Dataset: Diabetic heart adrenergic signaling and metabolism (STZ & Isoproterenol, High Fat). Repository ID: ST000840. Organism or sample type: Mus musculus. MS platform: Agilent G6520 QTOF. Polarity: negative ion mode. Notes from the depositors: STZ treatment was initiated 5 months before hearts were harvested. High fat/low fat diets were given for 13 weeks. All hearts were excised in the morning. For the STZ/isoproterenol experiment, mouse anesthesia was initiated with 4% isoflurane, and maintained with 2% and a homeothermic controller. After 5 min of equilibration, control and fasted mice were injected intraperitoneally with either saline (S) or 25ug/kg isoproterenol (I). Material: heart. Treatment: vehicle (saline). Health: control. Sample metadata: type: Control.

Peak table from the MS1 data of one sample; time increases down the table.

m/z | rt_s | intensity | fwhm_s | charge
294.877 | 1266 | 1.1e3 | 16 | -
487.266 | 1267 | 1.1e3 | 65 | -
463.253 | 1267 | 8.2e2 | 27 | -
260.905 | 1269 | 8.1e2 | 12 | -
156.936 | 1270 | 1.3e3 | 23 | -
293.880 | 1270 | 9.6e2 | 24 | -
449.274 | 1270 | 8.5e2 | 42 | -
335.888 | 1270 | 8.3e2 | 33 | -
310.889 | 1271 | 2.3e3 | 25 | 1
293.876 | 1271 | 8.3e2 | 14 | -
288.899 | 1272 | 4.0e3 | 23 | -
257.914 | 1272 | 1.2e3 | 29 | -
364.875 | 1273 | 1.9e3 | 25 | -
214.905 | 1273 | 1.8e3 | 26 | -
476.075 | 1273 | 1.7e3 | 10 | 1
312.892 | 1273 | 1.5e3 | 18 | -
259.910 | 1273 | 8.4e2 | 23 | -
292.879 | 1274 | 3.6e3 | 27 | -
283.252 | 1274 | 1.7e3 | 39 | -
396.850 | 1274 | 1.6e3 | 32 | -
580.026 | 1274 | 1.3e3 | 25 | -
155.939 | 1274 | 9.0e2 | 47 | -
256.225 | 1274 | 8.4e2 | 36 | -
366.877 | 1275 | 1.2e3 | 21 | -
233.914 | 1276 | 3.8e3 | 25 | -
268.890 | 1276 | 9.5e2 | 18 | -
336.885 | 1277 | 2.5e3 | 37 | -
509.075 | 1278 | 2.2e3 | 8 | -
358.110 | 1278 | 1.3e3 | 9 | -
261.059 | 1280 | 8.6e2 | 7 | -
116.924 | 1281 | 3.7e3 | 11 | -
196.895 | 1281 | 3.2e3 | 11 | -
192.904 | 1281 | 1.4e3 | 10 | -
399.991 | 1281 | 1.4e3 | 10 | -
428.823 | 1281 | 9.6e2 | 7 | -
384.018 | 1282 | 3.9e3 | 9 | -
350.847 | 1282 | 3.2e3 | 8 | 1
385.985 | 1282 | 1.7e3 | 7 | -
440.011 | 1282 | 1.4e3 | 9 | -
247.043 | 1282 | 1.2e3 | 8 | -
177.886 | 1282 | 1.1e3 | 9 | -
159.883 | 1282 | 1.1e3 | 14 | -
178.883 | 1282 | 9.4e2 | 9 | -
748.028 | 1283 | 8.3e2 | 9 | -
419.995 | 1283 | 8.2e2 | 11 | -
732.056 | 1284 | 1.9e3 | 13 | -
747.298 | 1284 | 1.2e3 | 11 | 1
1058.114 | 1285 | 8.3e2 | 9 | 1
466.977 | 1288 | 2.6e3 | 14 | -
1081.058 | 1288 | 1.8e3 | 23 | 1
386.981 | 1288 | 1.7e3 | 27 | -
408.991 | 1288 | 1.2e3 | 26 | -
350.033 | 1289 | 1.7e3 | 24 | -
234.906 | 1289 | 1.6e3 | 18 | -
725.037 | 1289 | 8.7e2 | 8 | -
1121.984 | 1289 | 7.9e2 | 180 | -
739.025 | 1290 | 3.6e3 | 27 | 1
262.994 | 1290 | 2.5e3 | 31 | -
267.062 | 1290 | 1.9e3 | 26 | 1
703.049 | 1290 | 1.6e3 | 25 | -
422.950 | 1290 | 1.1e3 | 21 | -
1067.072 | 1290 | 1.0e3 | 21 | -
449.997 | 1290 | 9.4e2 | 30 | -
755.013 | 1291 | 3.6e3 | 25 | 1
640.917 | 1291 | 1.5e3 | 21 | -
96.964 | 1291 | 1.4e3 | 26 | -
564.940 | 1291 | 1.2e3 | 21 | -
373.022 | 1291 | 1.2e3 | 21 | -
451.997 | 1291 | 1.1e3 | 17 | -
1065.083 | 1292 | 4.4e3 | 22 | -
776.997 | 1292 | 1.4e3 | 29 | 1
524.928 | 1292 | 1.2e3 | 13 | -
388.982 | 1292 | 1.1e3 | 23 | -
1103.035 | 1292 | 1.1e3 | 21 | 1
737.018 | 1292 | 8.7e2 | 26 | -
504.973 | 1293 | 3.7e3 | 21 | 1
426.984 | 1293 | 3.0e3 | 17 | -
466.973 | 1293 | 2.4e3 | 23 | -
719.031 | 1293 | 2.1e3 | 26 | -
150.972 | 1293 | 1.8e3 | 28 | -
420.954 | 1293 | 1.6e3 | 32 | -
247.045 | 1293 | 1.3e3 | 12 | -
432.989 | 1293 | 1.2e3 | 31 | -
484.964 | 1294 | 1.7e3 | 19 | -
528.972 | 1294 | 1.7e3 | 25 | 1
1087.065 | 1294 | 1.5e3 | 22 | 1
442.937 | 1294 | 1.3e3 | 35 | -
582.951 | 1294 | 1.2e3 | 21 | -
588.937 | 1294 | 1.2e3 | 14 | -
510.961 | 1295 | 1.8e3 | 29 | -
658.927 | 1295 | 1.5e3 | 22 | 1
405.986 | 1295 | 1.0e3 | 37 | -
761.007 | 1295 | 8.5e2 | 24 | -
1066.085 | 1296 | 1.8e3 | 22 | -
192.981 | 1296 | 1.5e3 | 23 | -
371.012 | 1296 | 1.5e3 | 32 | -
208.926 | 1296 | 1.2e3 | 19 | -
482.955 | 1297 | 1.0e3 | 29 | -
735.020 | 1297 | 1.0e3 | 24 | -
698.070 | 1297 | 1.0e3 | 27 | -
598.970 | 1297 | 7.9e2 | 11 | -
450.998 | 1298 | 3.4e3 | 33 | -
577.039 | 1298 | 2.0e3 | 22 | -
138.973 | 1298 | 1.4e3 | 28 | -
445.995 | 1298 | 8.0e2 | 28 | -
312.887 | 1299 | 1.0e3 | 17 | -
136.026 | 1300 | 9.2e2 | 21 | -
544.932 | 1300 | 8.0e2 | 5 | -
390.989 | 1302 | 2.4e3 | 34 | -
452.001 | 1302 | 8.3e2 | 9 | -
524.927 | 1303 | 1.7e3 | 10 | -
178.880 | 1304 | 2.2e3 | 10 | -
159.884 | 1306 | 2.2e3 | 14 | -
350.036 | 1306 | 1.0e3 | 9 | -
117.922 | 1306 | 8.5e2 | 15 | -
192.902 | 1307 | 3.3e3 | 11 | -
135.887 | 1307 | 2.3e3 | 8 | -
270.878 | 1307 | 1.5e3 | 15 | -
192.978 | 1307 | 1.1e3 | 10 | -
132.894 | 1308 | 8.7e2 | 12 | -
376.842 | 1309 | 8.7e2 | 10 | -
428.822 | 1310 | 1.3e3 | 15 | -
257.910 | 1311 | 9.0e2 | 12 | -
389.063 | 1314 | 3.1e3 | 10 | -
637.092 | 1314 | 1.5e3 | 6 | -
285.063 | 1315 | 1.8e3 | 6 | -
124.002 | 1315 | 1.0e3 | 11 | -
155.038 | 1317 | 4.4e3 | 8 | -
132.023 | 1317 | 3.9e3 | 9 | -
303.070 | 1317 | 3.0e3 | 9 | 1
202.025 | 1317 | 2.3e3 | 8 | -
168.021 | 1317 | 2.3e3 | 8 | -
325.093 | 1317 | 1.8e3 | 8 | -
227.055 | 1317 | 1.4e3 | 9 | -
114.998 | 1317 | 1.3e3 | 7 | -
241.009 | 1317 | 8.8e2 | 6 | -
646.095 | 1317 | 8.6e2 | 6 | -
96.003 | 1318 | 1.5e3 | 7 | -
173.048 | 1318 | 1.1e3 | 5 | -
704.089 | 1318 | 1.0e3 | 8 | -
588.122 | 1319 | 2.7e3 | 6 | 1
280.000 | 1319 | 1.6e3 | 7 | -
427.035 | 1319 | 9.4e2 | 5 | -
369.548 | 1319 | 8.2e2 | 10 | -
435.997 | 1320 | 4.4e3 | 9 | 1
597.126 | 1320 | 3.2e3 | 6 | 1
684.114 | 1320 | 2.2e3 | 8 | -
513.972 | 1321 | 1.6e3 | 8 | -
686.100 | 1323 | 1.3e3 | 11 | 1
136.883 | 1323 | 8.1e2 | 11 | -
189.031 | 1324 | 1.7e3 | 8 | -
280.224 | 1324 | 9.6e2 | 74 | -
214.905 | 1326 | 1.6e3 | 28 | -
275.005 | 1326 | 1.1e3 | 7 | -
338.879 | 1326 | 9.1e2 | 7 | -
306.062 | 1328 | 2.5e3 | 25 | -
357.074 | 1329 | 1.4e3 | 19 | -
310.888 | 1330 | 2.1e3 | 19 | -
332.017 | 1330 | 1.3e3 | 10 | -
259.909 | 1330 | 1.2e3 | 37 | -
687.030 | 1331 | 1.2e3 | 10 | -
287.900 | 1331 | 1.1e3 | 21 | -
138.933 | 1331 | 1.1e3 | 36 | -
366.873 | 1332 | 1.1e3 | 18 | -
364.875 | 1333 | 1.7e3 | 22 | -
156.937 | 1333 | 1.4e3 | 64 | -
293.877 | 1333 | 1.0e3 | 18 | -
311.892 | 1333 | 8.9e2 | 24 | -
332.849 | 1333 | 8.6e2 | 7 | -
580.020 | 1334 | 9.4e2 | 10 | -
314.891 | 1334 | 8.4e2 | 18 | -
157.006 | 1335 | 1.2e3 | 7 | -
337.884 | 1335 | 1.1e3 | 38 | -
386.972 | 1336 | 1.5e3 | 8 | -
579.007 | 1337 | 1.7e3 | 8 | -
308.994 | 1337 | 9.3e2 | 11 | -
125.017 | 1339 | 1.1e3 | 8 | -
87.004 | 1341 | 1.1e3 | 9 | -
172.995 | 1342 | 3.4e3 | 8 | -
129.012 | 1342 | 2.9e3 | 12 | -
411.062 | 1342 | 2.3e3 | 11 | 1
300.002 | 1342 | 2.2e3 | 11 | -
425.076 | 1342 | 8.8e2 | 13 | -
450.931 | 1343 | 4.1e3 | 15 | 1
456.951 | 1343 | 2.1e3 | 12 | 1
300.005 | 1343 | 1.6e3 | 11 | -
196.026 | 1343 | 1.2e3 | 9 | -
661.052 | 1343 | 7.9e2 | 6 | -
293.984 | 1344 | 3.9e3 | 11 | -
85.025 | 1344 | 1.1e3 | 14 | -
377.978 | 1345 | 2.7e3 | 14 | -
147.021 | 1345 | 1.5e3 | 11 | -
134.029 | 1345 | 1.5e3 | 10 | -
449.934 | 1345 | 1.2e3 | 16 | -
417.079 | 1345 | 1.0e3 | 10 | -
528.904 | 1346 | 1.1e3 | 15 | -
199.034 | 1346 | 8.6e2 | 6 | -
959.946 | 1346 | 8.2e2 | 32 | -
764.024 | 1347 | 1.7e3 | 11 | 1
134.887 | 1351 | 1.1e3 | 32 | -
138.931 | 1356 | 1.1e3 | 12 | -
272.871 | 1357 | 2.6e3 | 248 | -
287.899 | 1357 | 1.5e3 | 90 | -
116.951 | 1360 | 1.2e3 | 23 | -
440.854 | 1360 | 1.1e3 | 62 | -
332.846 | 1362 | 8.7e2 | 20 | -
256.226 | 1363 | 8.2e2 | 19 | -
210.921 | 1365 | 2.2e3 | 44 | -
184.976 | 1366 | 1.7e3 | 8 | -
337.885 | 1366 | 1.5e3 | 28 | -
311.897 | 1366 | 8.0e2 | 8 | -
168.981 | 1366 | 7.9e2 | 12 | -
194.901 | 1367 | 3.4e3 | 35 | -
168.983 | 1367 | 9.7e2 | 6 | -
314.890 | 1367 | 8.4e2 | 25 | -
983.969 | 1370 | 1.1e3 | 81 | -
335.886 | 1373 | 1.1e3 | 22 | -
337.888 | 1374 | 1.0e3 | 7 | -
397.848 | 1374 | 9.6e2 | 77 | -
370.856 | 1375 | 8.9e2 | 28 | -
260.907 | 1376 | 9.3e2 | 70 | -
938.968 | 1377 | 1.0e3 | 410 | -
214.904 | 1378 | 2.2e3 | 281 | -
366.873 | 1378 | 9.6e2 | 19 | -
293.879 | 1380 | 9.6e2 | 44 | -
314.894 | 1382 | 8.1e2 | 8 | -
174.945 | 1383 | 1.8e3 | 183 | -
194.896 | 1384 | 3.0e3 | 9 | -
197.030 | 1384 | 8.4e2 | 21 | -
116.953 | 1385 | 1.4e3 | 10 | -
474.820 | 1387 | 9.3e2 | 20 | -
123.999 | 1389 | 8.1e2 | 28 | -
156.937 | 1390 | 1.6e3 | 209 | -
150.962 | 1390 | 1.0e3 | 11 | -
168.973 | 1391 | 2.5e3 | 9 | -
78.954 | 1391 | 1.8e3 | 9 | -
228.933 | 1391 | 9.6e2 | 9 | -
322.916 | 1391 | 8.1e2 | 9 | -
402.897 | 1392 | 1.2e3 | 10 | -
166.967 | 1392 | 1.2e3 | 8 | -
380.889 | 1392 | 8.8e2 | 98 | -
324.923 | 1393 | 2.0e3 | 11 | -
246.946 | 1393 | 1.0e3 | 5 | -
176.036 | 1395 | 8.7e2 | 16 | -
311.893 | 1396 | 9.6e2 | 48 | -
713.146 | 1399 | 1.1e3 | 10 | 1
338.881 | 1400 | 1.1e3 | 72 | -
332.846 | 1401 | 1.0e3 | 28 | -
356.067 | 1401 | 8.7e2 | 11 | 2
370.852 | 1401 | 8.4e2 | 36 | -
273.871 | 1402 | 8.1e2 | 73 | -
398.845 | 1402 | 8.0e2 | 34 | -
314.889 | 1403 | 1.1e3 | 43 | -
259.909 | 1406 | 1.6e3 | 110 | -
330.902 | 1407 | 8.3e2 | 29 | -
112.044 | 1408 | 8.8e2 | 18 | -
310.889 | 1409 | 2.4e3 | 87 | -
364.875 | 1412 | 1.9e3 | 267 | -
474.824 | 1413 | 9.5e2 | 71 | -
155.937 | 1414 | 1.3e3 | 9 | -
418.095 | 1415 | 1.2e3 | 10 | -
268.889 | 1419 | 8.4e2 | 31 | -
293.879 | 1420 | 1.1e3 | 68 | -
366.874 | 1421 | 8.9e2 | 60 | -
337.884 | 1426 | 1.3e3 | 65 | -
311.893 | 1426 | 1.0e3 | 25 | -
312.893 | 1431 | 2.4e3 | 96 | -
230.905 | 1432 | 9.5e2 | 42 | -
138.933 | 1432 | 1.1e3 | 164 | -
314.895 | 1432 | 8.7e2 | 11 | -
350.845 | 1434 | 9.2e2 | 94 | -
330.900 | 1434 | 9.1e2 | 27 | -
262.994 | 1439 | 3.1e3 | 34 | -
346.043 | 1440 | 1.2e3 | 14 | -
469.963 | 1440 | 9.9e2 | 8 | -
474.825 | 1441 | 1.4e3 | 47 | 1
959.942 | 1441 | 8.0e2 | 58 | -
463.959 | 1442 | 2.2e3 | 10 | -
158.918 | 1442 | 9.6e2 | 12 | -
483.961 | 1442 | 9.1e2 | 15 | -
350.846 | 1442 | 8.8e2 | 45 | -
311.897 | 1442 | 8.4e2 | 9 | -
396.849 | 1443 | 3.2e3 | 238 | 1
503.982 | 1443 | 1.9e3 | 10 | -
116.953 | 1443 | 1.6e3 | 53 | -
357.074 | 1443 | 1.0e3 | 28 | -
525.962 | 1443 | 8.5e2 | 12 | -
534.791 | 1444 | 9.1e2 | 28 | -
337.886 | 1445 | 1.6e3 | 49 | -
372.956 | 1445 | 9.5e2 | 32 | -
456.814 | 1445 | 8.4e2 | 16 | -
395.852 | 1449 | 1.0e3 | 16 | -
332.848 | 1449 | 8.0e2 | 24 | -
360.957 | 1453 | 1.6e3 | 12 | -
344.995 | 1454 | 1.2e3 | 11 | -
347.026 | 1456 | 1.2e3 | 23 | -
395.857 | 1456 | 8.5e2 | 6 | -
312.894 | 1458 | 2.4e3 | 37 | -
268.890 | 1459 | 8.4e2 | 11 | -
366.874 | 1461 | 1.1e3 | 56 | -
116.953 | 1462 | 1.6e3 | 72 | -
194.925 | 1463 | 1.5e3 | 14 | -
259.911 | 1463 | 1.4e3 | 11 | -
1121.984 | 1463 | 8.6e2 | 235 | -
330.899 | 1466 | 1.1e3 | 9 | -
194.897 | 1467 | 1.9e3 | 14 | -
983.968 | 1472 | 1.1e3 | 125 | -
229.001 | 1475 | 8.5e2 | 16 | -
338.976 | 1478 | 1.0e3 | 22 | -
347.032 | 1478 | 9.8e2 | 11 | -
266.077 | 1480 | 1.6e3 | 10 | -
338.475 | 1480 | 1.3e3 | 12 | -
260.502 | 1481 | 4.2e3 | 10 | 2
290.486 | 1481 | 2.4e3 | 13 | -
522.012 | 1481 | 2.3e3 | 12 | 1
338.477 | 1481 | 2.0e3 | 14 | -
172.516 | 1481 | 1.6e3 | 11 | -
309.492 | 1481 | 1.5e3 | 10 | -
206.058 | 1481 | 1.3e3 | 15 | -
312.487 | 1481 | 9.2e2 | 15 | -
134.040 | 1482 | 3.6e3 | 11 | -
352.844 | 1482 | 1.4e3 | 90 | -
370.855 | 1482 | 1.1e3 | 53 | -
377.462 | 1482 | 9.8e2 | 9 | -
78.954 | 1482 | 8.2e2 | 7 | -
208.525 | 1483 | 3.4e3 | 12 | -
500.004 | 1483 | 2.0e3 | 9 | -
346.042 | 1483 | 1.8e3 | 12 | -
294.876 | 1483 | 1.0e3 | 62 | -
581.978 | 1483 | 1.0e3 | 10 | -
382.085 | 1484 | 1.5e3 | 12 | -
347.028 | 1484 | 1.5e3 | 21 | -
293.878 | 1484 | 1.3e3 | 45 | -
299.490 | 1485 | 1.7e3 | 12 | -
259.909 | 1486 | 1.5e3 | 32 | -
330.900 | 1489 | 8.3e2 | 17 | -
314.893 | 1491 | 1.1e3 | 33 | -
174.946 | 1492 | 1.9e3 | 102 | -
313.895 | 1493 | 8.1e2 | 38 | -
337.888 | 1495 | 1.5e3 | 22 | -
366.871 | 1495 | 9.3e2 | 10 | -
350.845 | 1496 | 8.0e2 | 27 | -
314.890 | 1497 | 9.6e2 | 12 | -
260.907 | 1498 | 1.1e3 | 118 | -
330.905 | 1499 | 8.7e2 | 11 | -
338.882 | 1504 | 1.2e3 | 109 | -
294.881 | 1504 | 8.1e2 | 18 | -
280.226 | 1507 | 8.5e2 | 6 | -
440.856 | 1509 | 1.2e3 | 129 | -
350.847 | 1518 | 9.3e2 | 17 | -
257.913 | 1520 | 2.2e3 | 160 | -
194.910 | 1521 | 1.5e3 | 7 | -
330.903 | 1522 | 9.3e2 | 19 | -
332.844 | 1522 | 8.2e2 | 21 | -
314.892 | 1523 | 9.7e2 | 37 | -
347.029 | 1529 | 9.1e2 | 23 | -
311.893 | 1531 | 9.7e2 | 108 | -
318.872 | 1532 | 9.9e2 | 154 | -
138.932 | 1534 | 9.7e2 | 99 | -
380.890 | 1537 | 8.3e2 | 98 | -
257.914 | 1539 | 1.7e3 | 15 | -
116.953 | 1539 | 1.6e3 | 47 | -
338.881 | 1540 | 1.5e3 | 61 | -
313.893 | 1540 | 8.0e2 | 72 | -
294.876 | 1541 | 9.5e2 | 55 | -
366.873 | 1542 | 1.0e3 | 98 | -
330.898 | 1542 | 9.6e2 | 10 | -
173.948 | 1545 | 2.0e3 | 282 | -
194.913 | 1545 | 1.6e3 | 8 | -
310.889 | 1547 | 2.5e3 | 166 | -
312.893 | 1547 | 2.5e3 | 136 | -
370.854 | 1547 | 9.7e2 | 57 | -
233.031 | 1547 | 8.2e2 | 9 | -
397.849 | 1550 | 1.2e3 | 106 | -
191.012 | 1551 | 8.4e2 | 16 | -
136.929 | 1553 | 3.7e3 | 308 | -
337.884 | 1556 | 1.6e3 | 97 | -
194.911 | 1559 | 1.6e3 | 14 | -
311.897 | 1559 | 1.2e3 | 21 | -
283.249 | 1562 | 1.5e3 | 8 | -
230.907 | 1562 | 8.5e2 | 26 | -
335.888 | 1564 | 1.7e3 | 210 | -
260.907 | 1564 | 1.5e3 | 56 | -
233.035 | 1565 | 8.2e2 | 6 | -
274.869 | 1566 | 1.5e3 | 107 | -
155.939 | 1567 | 1.6e3 | 239 | -
505.969 | 1568 | 2.2e3 | 30 | -
311.894 | 1568 | 9.3e2 | 60 | -
198.945 | 1570 | 2.3e3 | 351 | -
314.892 | 1571 | 1.2e3 | 38 | -
259.910 | 1572 | 1.6e3 | 91 | -
440.856 | 1572 | 1.3e3 | 42 | -
398.847 | 1573 | 1.0e3 | 154 | -
534.789 | 1573 | 8.1e2 | 18 | -
257.912 | 1575 | 2.1e3 | 108 | -
330.902 | 1575 | 1.2e3 | 46 | -
395.852 | 1575 | 1.2e3 | 78 | -
116.955 | 1576 | 1.4e3 | 14 | -
370.851 | 1576 | 9.0e2 | 15 | -
447.986 | 1578 | 1.9e3 | 13 | -
